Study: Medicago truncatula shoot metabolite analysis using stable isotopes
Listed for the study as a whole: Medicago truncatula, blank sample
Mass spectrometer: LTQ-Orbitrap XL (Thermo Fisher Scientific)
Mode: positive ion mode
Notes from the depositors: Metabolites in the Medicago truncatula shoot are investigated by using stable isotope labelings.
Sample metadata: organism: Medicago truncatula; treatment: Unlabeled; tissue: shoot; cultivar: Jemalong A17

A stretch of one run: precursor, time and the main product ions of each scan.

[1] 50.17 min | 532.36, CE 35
peak_mz = [488.12,432.24,431.40,376.32,375.39]
h = [100,42,14,5,4]

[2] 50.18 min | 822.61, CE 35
peak_mz = [616.59,615.51,598.55,597.56,541.56,523.47,505.51,337.39,335.31,333.35]
h = [19,100,7,25,2,3,3,12,13,2]

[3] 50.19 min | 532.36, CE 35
peak_mz = [487.23,431.18,375.30]
h = [100,55,8]

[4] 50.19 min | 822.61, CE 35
peak_mz = [616.61,615.54,598.53,597.56,524.61,523.61,505.57,503.54,339.45,338.35,337.36,336.58,335.44,333.28]
h = [57,100,17,33,3,2,3,3,3,5,18,6,15,2]

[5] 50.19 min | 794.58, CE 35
peak_mz = [776.49,748.66,735.24,733.33,731.36,712.85,682.67,647.81,622.60,577.48,555.68,538.65,385.24,255.59]
h = [38,61,93,46,21,66,16,35,33,100,31,16,25,23]

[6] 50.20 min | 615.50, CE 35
peak_mz = [597.56,579.61,559.65,557.65,541.50,531.50,523.58,517.52,505.45,503.62,491.55,489.50,337.42,335.39]
h = [100,6,8,4,17,7,26,8,8,8,5,6,8,5]

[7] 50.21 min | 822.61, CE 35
peak_mz = [616.65,615.55,598.65,597.51,541.55,523.53,505.54,337.42,336.64,335.41,333.40]
h = [17,100,6,28,2,4,2,12,3,15,2]

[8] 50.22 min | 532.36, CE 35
peak_mz = [487.19,431.18,375.31]
h = [100,57,8]

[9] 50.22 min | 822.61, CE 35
peak_mz = [616.59,615.50,597.57,541.55,523.51,505.54,339.35,337.34,335.33]
h = [2,100,27,2,4,3,2,13,11]

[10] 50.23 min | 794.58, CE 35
peak_mz = [749.81,748.50,747.49,735.55,731.27,713.61,682.61,637.97,583.32,577.60,538.09,465.30,377.41,255.56]
h = [49,14,18,65,33,16,29,15,53,100,21,31,17,15]

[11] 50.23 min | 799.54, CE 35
peak_mz = [521.38,519.38]
h = [100,98]

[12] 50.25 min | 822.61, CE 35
peak_mz = [616.55,615.55,598.56,597.56,531.44,523.51,337.38,335.30,317.39]
h = [20,100,7,26,2,4,14,13,3]

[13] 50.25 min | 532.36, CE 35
peak_mz = [487.24,431.17,375.32]
h = [100,58,7]

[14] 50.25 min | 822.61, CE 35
peak_mz = [616.67,615.55,598.55,597.53,541.53,523.57,339.41,337.35,335.29]
h = [24,100,7,25,2,4,2,14,13]

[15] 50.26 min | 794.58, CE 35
peak_mz = [776.32,750.98,749.52,748.74,735.42,734.67,601.50,583.41,577.60,575.52,517.25,497.46,493.23,377.33]
h = [26,27,23,21,29,32,18,17,100,24,18,20,15,23]

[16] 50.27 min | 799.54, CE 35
peak_mz = [521.43,520.37,519.41]
h = [89,2,100]

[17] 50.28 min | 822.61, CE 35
peak_mz = [616.53,615.55,598.66,597.56,541.60,523.54,505.59,491.47,339.42,337.37,335.32,333.32,317.44]
h = [20,100,6,27,2,4,3,2,3,14,15,2,2]

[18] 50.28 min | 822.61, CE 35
peak_mz = [616.51,615.50,598.56,597.55,523.53,505.49,339.51,337.46,336.54,335.35,333.33]
h = [19,100,5,27,3,3,2,13,2,12,2]

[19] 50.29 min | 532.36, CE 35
peak_mz = [487.21,431.18,375.24]
h = [100,57,8]

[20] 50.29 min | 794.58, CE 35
peak_mz = [777.70,748.49,735.45,731.58,713.53,695.66,677.92,661.98,658.82,631.61,622.61,585.55,577.50,519.48]
h = [43,46,100,26,54,26,28,24,24,36,27,24,57,43]

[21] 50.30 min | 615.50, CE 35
peak_mz = [597.65,559.65,545.70,541.60,531.51,523.48,517.51,505.46,503.52,491.50,489.49,337.42,335.45,315.34]
h = [100,9,5,18,13,28,10,12,7,6,5,8,6,4]

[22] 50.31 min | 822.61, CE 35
peak_mz = [616.54,615.53,598.60,597.52,523.47,505.48,339.39,337.39,336.31,335.32]
h = [19,100,6,28,4,2,3,14,2,13]

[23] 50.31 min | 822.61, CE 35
peak_mz = [616.57,615.56,598.54,597.59,523.47,505.54,339.45,337.35,335.35]
h = [16,100,4,28,3,2,3,11,12]

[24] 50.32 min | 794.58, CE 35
peak_mz = [776.41,749.44,735.50,653.83,597.64,587.45,583.45,577.48,575.46,538.49,517.58,438.41,324.66,241.17]
h = [20,19,30,19,23,25,22,100,18,19,25,33,21,17]

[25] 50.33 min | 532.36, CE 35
peak_mz = [487.22,431.18,375.27]
h = [100,54,7]

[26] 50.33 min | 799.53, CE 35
peak_mz = [521.41,519.36]
h = [84,100]

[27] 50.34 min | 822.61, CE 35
peak_mz = [616.57,615.49,598.62,597.56,541.48,523.49,337.41,335.30,317.29,261.34]
h = [18,100,6,27,2,4,15,13,2,2]

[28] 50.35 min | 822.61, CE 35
peak_mz = [616.62,615.53,598.50,597.54,524.58,523.54,505.51,339.53,338.51,337.34,336.45,335.24,261.31]
h = [46,100,12,25,2,6,3,3,3,17,3,15,2]

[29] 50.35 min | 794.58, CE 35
peak_mz = [776.38,751.13,749.53,735.18,713.53,695.54,654.15,615.84,601.03,577.32,519.49,517.35,431.40,413.45]
h = [26,68,48,88,27,31,25,60,29,100,35,72,36,25]

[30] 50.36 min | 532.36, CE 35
peak_mz = [487.24,431.23,375.37]
h = [100,53,8]
